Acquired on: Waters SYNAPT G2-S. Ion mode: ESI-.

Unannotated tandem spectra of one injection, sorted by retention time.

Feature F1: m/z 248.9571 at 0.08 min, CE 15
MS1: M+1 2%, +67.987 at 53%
- 86.4906 <100>
- 136.9211 <98>
- 147.0344 <98>

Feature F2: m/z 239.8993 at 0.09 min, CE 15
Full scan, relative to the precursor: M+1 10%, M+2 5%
- 86.9768 <100>
- 148.9012 <75>
- 150.9119 <79>
- 151.9209 <31>
- 159.8931 <44>
- 162.8899 <79>
- 194.9048 <29>
- 222.8550 <40>

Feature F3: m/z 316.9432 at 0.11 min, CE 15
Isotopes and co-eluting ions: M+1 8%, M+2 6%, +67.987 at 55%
- 75.9360 <41>
- 87.9976 <43>
- 112.9852 <78>
- 180.9126 <53>
- 207.8596 <36>
- 208.8682 <64>
- 209.8690 <53>
- 210.8790 <93>
- 226.8721 <100>
- 226.8808 <29>
- 228.8873 <34>
- 229.8786 <33>
- 231.8636 <45>
- 244.8843 <59>

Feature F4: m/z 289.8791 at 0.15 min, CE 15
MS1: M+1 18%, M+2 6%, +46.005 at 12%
- 115.9387 <69>
- 207.8578 <29>
- 226.8739 <100>
- 227.8457 <86>
- 227.8823 <81>
- 243.8652 <43>

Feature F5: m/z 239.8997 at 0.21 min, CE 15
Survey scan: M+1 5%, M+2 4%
- 128.9495 <49>
- 130.9653 <47>
- 132.9049 <100>
- 133.8773 <28>
- 148.9004 <28>
- 161.8949 <29>
- 162.8923 <35>
- 167.9087 <29>
- 173.0174 <53>

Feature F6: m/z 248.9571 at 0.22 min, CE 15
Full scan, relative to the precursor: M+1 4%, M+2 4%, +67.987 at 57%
- 107.5062 <100>
- 128.0865 <89>

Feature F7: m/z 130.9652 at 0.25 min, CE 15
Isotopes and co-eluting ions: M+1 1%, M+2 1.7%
- 59.4856 <100>
- 60.3584 <67>

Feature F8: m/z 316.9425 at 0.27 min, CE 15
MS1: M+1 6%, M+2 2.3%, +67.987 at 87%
- 112.9864 <100>
- 130.9628 <28>
- 139.8890 <26>
- 146.9579 <64>
- 210.8627 <44>
- 228.8620 <52>
- 229.8723 <48>
- 282.7951 <23>

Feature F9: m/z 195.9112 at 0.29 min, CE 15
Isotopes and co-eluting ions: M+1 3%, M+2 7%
- 148.9037 <100>
- 149.9060 <83>

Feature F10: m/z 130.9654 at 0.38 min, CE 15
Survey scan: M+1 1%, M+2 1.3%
- 92.0968 <100>
- 107.6479 <70>

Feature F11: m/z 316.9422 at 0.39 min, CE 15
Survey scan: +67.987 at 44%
- 112.9857 <100>
- 162.9062 <18>
- 164.8680 <43>
- 208.8669 <15>
- 226.8750 <56>
- 228.8888 <17>
- 272.8795 <17>

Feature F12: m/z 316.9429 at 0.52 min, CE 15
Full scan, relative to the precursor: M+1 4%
- 77.0819 <100>
- 112.9860 <84>
- 113.9909 <86>
- 204.9066 <58>
- 209.9711 <33>
- 226.8802 <53>
- 227.8860 <63>
- 228.8891 <35>
- 262.1322 <79>
- 312.3722 <35>

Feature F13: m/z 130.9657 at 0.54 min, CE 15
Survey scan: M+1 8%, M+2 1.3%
- 110.3547 <100>

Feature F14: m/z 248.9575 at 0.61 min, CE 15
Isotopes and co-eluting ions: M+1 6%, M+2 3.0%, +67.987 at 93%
- 136.9222 <100>

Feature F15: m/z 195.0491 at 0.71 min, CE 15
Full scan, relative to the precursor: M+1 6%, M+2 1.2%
- 75.0082 <69>
- 94.0456 <45>
- 94.8857 <61>
- 99.0065 <39>
- 127.1181 <53>
- 129.0171 <48>
- 132.0895 <61>
- 135.8639 <67>
- 138.0593 <52>
- 139.0158 <41>
- 148.0487 <40>
- 168.9069 <40>
- 190.8126 <52>
- 195.0482 <100>

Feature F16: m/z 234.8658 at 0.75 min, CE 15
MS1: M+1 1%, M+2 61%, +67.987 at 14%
- 71.0149 <33>
- 96.0209 <39>
- 96.9583 <42>
- 97.0263 <72>
- 115.0033 <40>
- 148.9894 <51>
- 179.0564 <35>
- 191.0525 <100>
- 216.8727 <37>

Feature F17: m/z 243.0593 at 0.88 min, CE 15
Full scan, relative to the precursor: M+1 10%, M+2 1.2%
- 59.0876 <5>
- 93.0331 <6>
- 106.0300 <7>
- 106.0418 <7>
- 107.0398 <4>
- 118.0289 <5>
- 133.0533 <23>
- 135.0310 <9>
- 148.0753 <100>
- 153.0300 <5>
- 153.0346 <6>
- 162.0196 <22>
- 162.0537 <4>
- 236.9119 <6>

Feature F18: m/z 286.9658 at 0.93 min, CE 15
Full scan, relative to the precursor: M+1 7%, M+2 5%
- 69.0107 <3>
- 96.0195 <8>
- 96.9580 <2>
- 124.0147 <31>
- 125.0140 <2>
- 156.9527 <2>
- 167.0195 <100>
- 167.8800 <4>
- 168.0167 <4>
- 168.0221 <6>

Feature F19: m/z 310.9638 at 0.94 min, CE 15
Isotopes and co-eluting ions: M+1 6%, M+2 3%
- 85.0297 <18>
- 87.0107 <12>
- 96.9593 <16>
- 111.0081 <100>
- 136.9404 <8>
- 139.0371 <6>
- 151.9848 <5>
- 154.9988 <5>
- 173.0068 <8>
- 191.0179 <59>
- 195.0485 <6>
- 214.8725 <6>
- 266.8331 <7>
- 267.8376 <5>

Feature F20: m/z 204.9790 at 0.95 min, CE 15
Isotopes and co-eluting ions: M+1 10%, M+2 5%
- 57.0348 <36>
- 78.0365 <63>
- 101.0244 <100>
- 123.0301 <31>
- 125.0252 <81>
- 151.8878 <68>

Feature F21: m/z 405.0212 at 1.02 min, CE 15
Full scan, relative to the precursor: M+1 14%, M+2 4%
- 85.0288 <13>
- 87.0069 <10>
- 88.0117 <2>
- 111.0079 <100>
- 112.0101 <8>
- 116.0731 <2>
- 129.0182 <8>
- 130.9981 <2>
- 173.0079 <11>
- 191.0178 <79>
- 192.0213 <7>
- 193.0216 <3>
- 212.9962 <2>
- 247.8329 <2>

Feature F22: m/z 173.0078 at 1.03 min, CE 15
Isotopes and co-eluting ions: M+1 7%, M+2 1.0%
- 94.0288 <100>

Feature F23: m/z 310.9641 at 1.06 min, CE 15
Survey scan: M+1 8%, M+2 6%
- 85.0285 <3>
- 87.0088 <11>
- 96.9597 <5>
- 111.0083 <100>
- 112.0118 <8>
- 129.0184 <8>
- 136.9398 <2>
- 158.8929 <3>
- 190.0216 <3>
- 191.0175 <30>
- 215.2356 <3>
- 256.0942 <3>

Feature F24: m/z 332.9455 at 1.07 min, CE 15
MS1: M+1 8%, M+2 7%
- 87.0088 <87>
- 96.9591 <100>
- 107.0496 <33>
- 111.0076 <47>
- 111.0111 <42>
- 125.0235 <30>
- 127.9558 <34>
- 156.9526 <64>
- 169.0107 <33>
- 191.0179 <99>
- 193.0184 <30>
- 216.9091 <31>
- 228.9306 <39>
- 228.9373 <95>

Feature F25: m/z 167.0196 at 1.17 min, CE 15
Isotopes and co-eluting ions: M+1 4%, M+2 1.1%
- 124.0137 <63>
- 125.0164 <26>
- 167.0200 <100>

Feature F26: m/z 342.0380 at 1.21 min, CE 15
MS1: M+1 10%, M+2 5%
- 79.9582 <11>
- 96.9589 <25>
- 108.0214 <12>
- 111.0068 <13>
- 118.0325 <7>
- 138.9999 <7>
- 151.8862 <7>
- 166.0476 <100>
- 167.0325 <10>
- 168.9455 <7>
- 190.0495 <12>
- 194.0407 <34>
- 222.9890 <32>
- 238.0350 <9>

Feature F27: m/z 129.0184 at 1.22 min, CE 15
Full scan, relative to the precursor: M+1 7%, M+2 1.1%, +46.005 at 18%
- 67.4688 <100>

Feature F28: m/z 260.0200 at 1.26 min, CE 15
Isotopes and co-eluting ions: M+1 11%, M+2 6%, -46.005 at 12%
- 93.0343 <26>
- 106.0423 <4>
- 119.0493 <100>
- 120.0530 <10>
- 121.0280 <13>
- 135.0444 <14>
- 150.0320 <22>
- 163.0385 <19>
- 165.0544 <5>
- 180.0652 <69>
- 181.0689 <8>
- 199.0052 <33>
- 214.9987 <22>
- 260.0197 <17>

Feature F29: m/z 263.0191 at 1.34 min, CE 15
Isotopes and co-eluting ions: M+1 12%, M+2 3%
- 89.0085 <5>
- 93.0344 <6>
- 119.0513 <3>
- 121.0292 <80>
- 122.0339 <7>
- 135.0434 <4>
- 150.0313 <100>
- 150.9998 <4>
- 151.0342 <18>
- 165.0537 <27>
- 180.0665 <2>
- 196.0616 <3>
- 199.0191 <3>
- 263.0199 <6>

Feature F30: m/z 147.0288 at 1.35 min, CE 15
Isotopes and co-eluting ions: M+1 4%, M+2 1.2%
- 147.0660 <100>

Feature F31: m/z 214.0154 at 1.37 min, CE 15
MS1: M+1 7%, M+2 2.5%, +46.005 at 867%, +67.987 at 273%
- 74.0233 <13>
- 92.0503 <35>
- 96.9572 <15>
- 114.9923 <13>
- 128.0342 <16>
- 134.0595 <79>
- 135.0461 <51>
- 147.0653 <38>
- 150.0557 <31>
- 155.0814 <17>
- 170.9960 <20>
- 171.0007 <38>
- 196.0072 <54>
- 214.0154 <100>

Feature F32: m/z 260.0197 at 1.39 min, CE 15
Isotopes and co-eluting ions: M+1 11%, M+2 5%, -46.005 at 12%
- 79.9581 <7>
- 86.9329 <7>
- 93.0339 <25>
- 119.0495 <82>
- 120.0527 <6>
- 121.0282 <100>
- 150.0308 <64>
- 163.0393 <20>
- 165.0538 <29>
- 180.0653 <66>
- 192.9814 <7>
- 199.0050 <24>
- 214.9989 <31>
- 260.0205 <29>

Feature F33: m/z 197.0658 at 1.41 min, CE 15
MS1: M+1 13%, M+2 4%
- 64.0426 <51>
- 85.9524 <38>
- 96.9662 <65>
- 122.0368 <100>
- 123.0308 <71>
- 152.8942 <55>
- 153.8272 <39>
- 153.8527 <45>

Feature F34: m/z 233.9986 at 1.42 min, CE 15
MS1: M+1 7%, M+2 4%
- 94.0388 <40>
- 123.0313 <72>
- 125.0223 <41>
- 131.0354 <81>
- 136.0414 <100>
- 140.0108 <82>
- 146.0232 <34>
- 164.0158 <41>
- 167.0348 <74>
- 169.0089 <38>
- 173.0721 <51>
- 209.1202 <26>

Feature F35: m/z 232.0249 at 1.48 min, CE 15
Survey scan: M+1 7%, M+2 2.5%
- 106.0400 <4>
- 109.0294 <19>
- 122.0359 <28>
- 123.0404 <3>
- 124.0407 <4>
- 136.0397 <14>
- 147.9992 <4>
- 152.0704 <100>
- 153.0132 <4>
- 153.0185 <12>
- 153.0719 <8>
- 167.0336 <5>
- 173.8586 <10>
- 232.0250 <5>

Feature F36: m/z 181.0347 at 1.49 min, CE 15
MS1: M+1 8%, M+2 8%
- 79.0182 <16>
- 94.0433 <8>
- 108.0453 <30>
- 110.0367 <33>
- 121.0455 <13>
- 123.0050 <55>
- 135.0320 <28>
- 137.0456 <12>
- 138.0268 <8>
- 138.0555 <60>
- 150.9030 <18>
- 166.0106 <100>
- 174.1084 <11>
- 181.0340 <63>

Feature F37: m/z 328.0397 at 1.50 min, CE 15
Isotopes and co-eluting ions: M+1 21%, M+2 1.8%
- 92.9271 <8>
- 107.0347 <26>
- 108.0441 <7>
- 109.0497 <12>
- 118.9406 <7>
- 134.0462 <100>
- 135.0541 <7>
- 140.0464 <8>
- 146.0231 <9>
- 150.0395 <7>
- 187.9991 <9>
- 207.0600 <8>
- 267.1318 <10>
- 328.0403 <23>

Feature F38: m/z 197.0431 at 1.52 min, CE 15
- 67.9038 <6>
- 82.0672 <4>
- 120.8375 <4>
- 122.0463 <3>
- 126.0977 <5>
- 130.0835 <3>
- 136.0174 <7>
- 137.0222 <100>
- 138.0271 <17>
- 141.0755 <2>
- 151.8983 <3>
- 151.9981 <4>
- 183.1060 <14>
- 188.9632 <4>

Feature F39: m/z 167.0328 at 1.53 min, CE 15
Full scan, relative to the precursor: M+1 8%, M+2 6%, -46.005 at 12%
- 82.4123 <78>
- 96.0207 <100>
- 117.2481 <81>

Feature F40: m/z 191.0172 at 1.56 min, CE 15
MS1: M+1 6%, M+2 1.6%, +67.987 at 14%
- 93.0444 <87>
- 111.0044 <13>
- 111.0089 <100>
- 111.0428 <37>
- 148.9623 <35>
- 191.0207 <68>

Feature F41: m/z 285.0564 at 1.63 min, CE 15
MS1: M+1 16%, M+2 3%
- 79.9560 <7>
- 83.0137 <7>
- 85.0280 <8>
- 109.0299 <100>
- 113.0232 <9>
- 114.0295 <8>
- 117.0213 <7>
- 117.0569 <7>
- 120.9402 <9>
- 123.0403 <7>
- 157.0752 <26>
- 160.0156 <11>
- 167.0195 <10>
- 216.1050 <10>

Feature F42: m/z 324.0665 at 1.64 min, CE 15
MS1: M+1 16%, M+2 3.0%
- 108.0450 <59>
- 138.9984 <38>
- 142.0468 <55>
- 148.0390 <100>
- 148.0617 <40>
- 168.0268 <42>
- 176.9590 <63>
- 178.0508 <54>
- 179.0556 <55>
- 208.0091 <49>
- 226.2055 <39>
- 258.0034 <65>
- 259.0105 <36>
- 290.0699 <42>

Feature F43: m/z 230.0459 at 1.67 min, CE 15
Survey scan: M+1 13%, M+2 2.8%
- 70.0993 <6>
- 79.9559 <26>
- 92.0246 <4>
- 106.0424 <28>
- 109.0310 <5>
- 119.0406 <5>
- 121.0479 <8>
- 145.0952 <15>
- 145.0991 <11>
- 150.0903 <100>
- 151.0078 <5>
- 151.0918 <7>
- 169.0375 <8>
- 230.0470 <21>

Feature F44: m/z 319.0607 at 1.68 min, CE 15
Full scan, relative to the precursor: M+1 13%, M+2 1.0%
- 73.0270 <100>
- 85.0299 <87>
- 109.0307 <72>
- 111.0067 <72>
- 116.0406 <96>
- 122.0297 <67>
- 133.0323 <56>
- 147.9501 <91>
- 162.0169 <63>
- 181.0331 <94>
- 190.0018 <61>
- 209.8362 <93>
- 241.0593 <55>
- 251.0767 <78>

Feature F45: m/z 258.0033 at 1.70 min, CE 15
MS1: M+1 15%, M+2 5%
- 83.0147 <7>
- 105.0222 <6>
- 108.0224 <6>
- 108.0440 <6>
- 134.0583 <25>
- 134.0632 <12>
- 150.0547 <32>
- 160.0396 <16>
- 161.0585 <8>
- 163.0248 <12>
- 178.0489 <100>
- 179.0504 <9>
- 179.0551 <6>
- 258.0005 <14>

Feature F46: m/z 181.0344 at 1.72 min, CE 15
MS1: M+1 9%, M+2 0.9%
- 83.0262 <3>
- 103.9112 <3>
- 108.0439 <6>
- 108.1235 <3>
- 111.0390 <6>
- 114.9898 <4>
- 123.0041 <6>
- 123.9615 <4>
- 138.0294 <78>
- 138.0556 <5>
- 139.0325 <7>
- 139.0471 <4>
- 166.0303 <3>
- 181.0351 <100>

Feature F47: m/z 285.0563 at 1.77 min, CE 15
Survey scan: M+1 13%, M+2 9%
- 79.9562 <28>
- 96.9585 <24>
- 108.0191 <75>
- 109.0210 <24>
- 137.0241 <35>
- 149.0446 <35>
- 151.0254 <100>
- 152.0101 <40>
- 152.0268 <58>
- 154.0225 <23>
- 176.0334 <26>
- 218.9924 <70>
- 267.0371 <26>
- 267.2763 <38>

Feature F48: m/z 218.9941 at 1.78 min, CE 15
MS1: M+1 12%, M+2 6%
- 85.0299 <5>
- 95.0122 <11>
- 108.0472 <3>
- 113.0221 <7>
- 121.0296 <7>
- 123.0069 <55>
- 124.0159 <100>
- 125.0174 <4>
- 130.0661 <6>
- 138.0188 <3>
- 139.0385 <19>
- 141.0212 <6>
- 157.0772 <11>
- 165.0364 <4>

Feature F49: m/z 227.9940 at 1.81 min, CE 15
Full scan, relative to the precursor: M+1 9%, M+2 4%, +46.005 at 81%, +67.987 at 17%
- 77.0392 <2>
- 92.0507 <3>
- 107.0366 <14>
- 108.0433 <9>
- 118.0303 <4>
- 120.0443 <10>
- 146.0261 <2>
- 147.0305 <5>
- 148.0386 <60>
- 149.0410 <9>
- 150.0548 <100>
- 151.0403 <2>
- 151.0577 <5>
- 227.9966 <5>

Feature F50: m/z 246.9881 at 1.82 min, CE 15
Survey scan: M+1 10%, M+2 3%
- 109.0279 <6>
- 109.0325 <6>
- 123.0436 <54>
- 124.0391 <8>
- 136.0187 <4>
- 137.0219 <8>
- 147.1876 <7>
- 149.0235 <5>
- 151.0271 <5>
- 166.0438 <5>
- 166.0491 <18>
- 167.0327 <100>
- 168.0358 <11>
- 169.0495 <6>

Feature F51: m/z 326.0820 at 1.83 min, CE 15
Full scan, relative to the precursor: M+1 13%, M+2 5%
- 86.0305 <6>
- 134.0177 <5>
- 134.0229 <25>
- 149.0458 <100>
- 150.0551 <27>
- 153.0174 <8>
- 165.9928 <4>
- 198.0238 <9>
- 200.0751 <5>
- 245.1214 <5>
- 278.9771 <5>
- 282.1329 <5>
- 309.0485 <5>
- 317.3252 <12>

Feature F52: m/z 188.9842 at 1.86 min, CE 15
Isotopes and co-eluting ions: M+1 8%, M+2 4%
- 65.0392 <5>
- 109.0286 <100>
- 110.0323 <7>
- 111.0442 <10>
- 126.1591 <3>
- 144.8961 <2>
- 188.9837 <12>

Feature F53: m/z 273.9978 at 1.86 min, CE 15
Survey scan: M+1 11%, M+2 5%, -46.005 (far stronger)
- 93.0340 <29>
- 94.0373 <22>
- 107.0491 <8>
- 111.0459 <12>
- 129.0545 <10>
- 132.0420 <13>
- 135.0436 <9>
- 150.0547 <100>
- 151.0583 <9>
- 194.0424 <85>
- 196.0601 <12>
- 213.9221 <10>
- 216.1019 <8>
- 273.9938 <16>

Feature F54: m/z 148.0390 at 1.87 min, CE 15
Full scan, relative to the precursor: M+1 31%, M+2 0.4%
- 107.0370 <100>
- 120.0450 <56>
- 121.0484 <31>
- 132.0435 <58>
- 134.0261 <15>
- 148.0388 <27>

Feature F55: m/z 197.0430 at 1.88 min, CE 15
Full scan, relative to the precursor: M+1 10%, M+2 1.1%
- 88.0404 <12>
- 108.0459 <9>
- 121.0295 <17>
- 125.0247 <9>
- 134.0607 <30>
- 137.0237 <100>
- 138.0020 <9>
- 138.0264 <32>
- 139.0407 <11>
- 150.0546 <13>
- 154.0503 <11>
- 177.0442 <16>
- 183.1075 <9>
- 197.0421 <11>

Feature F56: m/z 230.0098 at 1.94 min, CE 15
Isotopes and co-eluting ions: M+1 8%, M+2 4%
- 107.0370 <27>
- 109.0287 <4>
- 120.0210 <5>
- 135.0440 <6>
- 138.0310 <3>
- 150.0546 <100>
- 151.0581 <10>
- 153.0178 <3>
- 153.0546 <7>
- 230.0093 <4>

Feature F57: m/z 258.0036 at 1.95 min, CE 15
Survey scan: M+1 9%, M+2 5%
- 121.0293 <12>
- 122.0242 <51>
- 134.0603 <26>
- 150.0551 <14>
- 162.0172 <19>
- 163.0258 <82>
- 164.0284 <10>
- 165.0410 <92>
- 166.0252 <32>
- 166.0441 <13>
- 178.0492 <100>
- 179.0521 <13>
- 180.0652 <30>
- 181.0490 <27>

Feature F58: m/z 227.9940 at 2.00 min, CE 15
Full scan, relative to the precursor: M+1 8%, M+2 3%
- 120.0445 <24>
- 121.0476 <3>
- 147.0315 <5>
- 148.0390 <100>
- 149.0422 <11>
- 227.9941 <4>

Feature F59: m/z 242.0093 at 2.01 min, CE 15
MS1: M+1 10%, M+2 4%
- 119.0492 <5>
- 134.0602 <7>
- 146.0231 <5>
- 147.0310 <46>
- 148.0345 <5>
- 161.0469 <3>
- 162.0545 <100>
- 163.0576 <11>
- 242.0088 <7>

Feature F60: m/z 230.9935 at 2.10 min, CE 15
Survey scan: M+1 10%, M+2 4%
- 79.9568 <5>
- 107.0377 <36>
- 107.0494 <26>
- 108.0222 <7>
- 108.0450 <72>
- 135.0428 <17>
- 150.0547 <100>
- 151.0384 <39>
- 151.0544 <7>
- 151.0578 <19>
- 152.0342 <53>
- 153.0357 <8>
- 153.0552 <12>
- 230.9917 <6>
